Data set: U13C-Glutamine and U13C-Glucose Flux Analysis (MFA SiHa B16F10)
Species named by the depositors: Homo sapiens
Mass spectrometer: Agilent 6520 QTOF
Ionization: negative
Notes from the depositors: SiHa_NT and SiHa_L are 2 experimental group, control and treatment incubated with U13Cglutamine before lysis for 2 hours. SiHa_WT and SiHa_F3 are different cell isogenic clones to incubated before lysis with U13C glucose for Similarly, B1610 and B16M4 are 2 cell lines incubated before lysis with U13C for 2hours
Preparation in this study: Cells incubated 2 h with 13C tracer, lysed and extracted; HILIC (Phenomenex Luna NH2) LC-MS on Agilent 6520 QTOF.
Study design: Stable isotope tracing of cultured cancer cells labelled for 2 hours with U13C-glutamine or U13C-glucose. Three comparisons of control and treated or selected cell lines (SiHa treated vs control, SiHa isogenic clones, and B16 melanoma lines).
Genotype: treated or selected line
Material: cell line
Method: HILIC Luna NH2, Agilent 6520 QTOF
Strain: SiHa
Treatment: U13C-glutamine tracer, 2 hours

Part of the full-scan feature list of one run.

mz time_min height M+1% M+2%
400.125 3.93 1.8e3 - -
437.309 3.94 3.1e3 - -
270.150 3.94 1.7e3 - -
388.190 3.94 1.5e3 - -
162.051 3.94 1.3e3 - -
815.561 3.94 1.1e3 - -
259.246 3.94 9.8e2 - -
254.220 3.96 3.0e3 - -
247.058 3.96 1.3e3 - -
239.024 3.96 1.0e3 - -
284.040 3.98 2.4e3 - -
95.014 3.98 2.3e3 - -
352.223 3.98 2.3e3 - -
433.280 3.98 1.5e3 - -
353.216 3.98 1.5e3 - -
413.129 3.98 1.3e3 - -
764.530 3.98 1.2e3 - -
275.103 3.98 1.1e3 - -
313.167 3.99 2.9e3 - -
226.071 3.99 1.3e3 - -
174.960 4.01 1.2e3 - -
183.076 4.03 2.0e3 - -
814.557 4.03 1.8e3 - -
251.200 4.03 1.2e3 - -
213.086 4.03 1.0e3 - -
228.205 4.04 2.2e3 - -
284.164 4.04 1.3e3 - -
355.050 4.04 1.2e3 - -
556.170 4.06 2.5e3 - -
356.172 4.06 2.4e3 - -
163.060 4.08 1.4e3 - -
218.040 4.08 1.2e3 - -
420.149 4.08 1.1e3 - -
555.271 4.09 1.4e3 - -
407.261 4.09 1.0e3 - -
177.042 4.11 1.5e3 - -
280.980 4.11 1.5e3 - -
249.078 4.11 1.4e3 - -
389.307 4.11 1.4e3 39 -
107.036 4.13 3.1e3 - -
343.167 4.13 1.9e3 - -
558.180 4.13 1.6e3 - -
205.052 4.13 1.4e3 - -
509.290 4.13 1.2e3 - -
907.533 4.14 2.6e3 50 -
146.028 4.14 2.3e3 - -
331.265 4.14 1.2e3 - -
447.135 4.14 1.0e3 - -
401.129 4.16 2.9e3 - -
559.188 4.16 1.7e3 - -
87.010 4.16 1.5e3 - -
360.014 4.16 1.2e3 - -
299.147 4.18 2.8e3 - -
157.036 4.18 2.6e3 - -
356.165 4.18 2.4e3 - -
465.159 4.18 1.6e3 - -
307.085 4.19 1.3e3 - -
855.504 4.21 1.5e3 - -
270.215 4.21 1.5e3 - -
449.278 4.23 1.7e3 - -
213.185 4.24 2.6e3 - -
831.502 4.24 1.8e3 46 -
286.105 4.24 1.1e3 - -
869.551 4.26 1.9e3 - -
162.049 4.26 1.5e3 - -
413.133 4.26 1.2e3 - -
895.569 4.26 1.1e3 - -
356.168 4.28 2.6e3 - -
360.008 4.28 1.3e3 - -
305.054 4.28 1.1e3 - -
362.018 4.29 1.2e3 - -
277.019 4.31 2.2e3 - -
136.017 4.31 2.1e3 - -
343.162 4.31 1.9e3 - -
805.490 4.31 1.6e3 53 -
318.110 4.31 1.4e3 - -
870.552 4.31 1.2e3 - -
843.543 4.31 1.1e3 - -
120.038 4.33 2.2e3 - -
388.185 4.33 1.8e3 - -
802.561 4.33 1.2e3 56 -
765.549 4.33 1.0e3 - -
777.552 4.33 9.8e2 - -
358.134 4.34 1.8e3 - -
482.293 4.34 1.7e3 - -
355.123 4.34 1.5e3 - -
272.102 4.34 1.4e3 - -
777.548 4.34 1.1e3 - -
148.991 4.36 1.7e3 - -
789.530 4.36 1.6e3 - -
218.036 4.36 1.3e3 - -
226.070 4.36 1.1e3 - -
623.415 4.38 2.3e3 - -
871.545 4.38 1.8e3 59 -
536.184 4.38 1.3e3 - -
414.139 4.38 1.2e3 - -
184.061 4.38 1.1e3 - -
151.042 4.39 2.8e3 - -
299.257 4.39 2.6e3 - -
821.527 4.41 1.7e3 - -
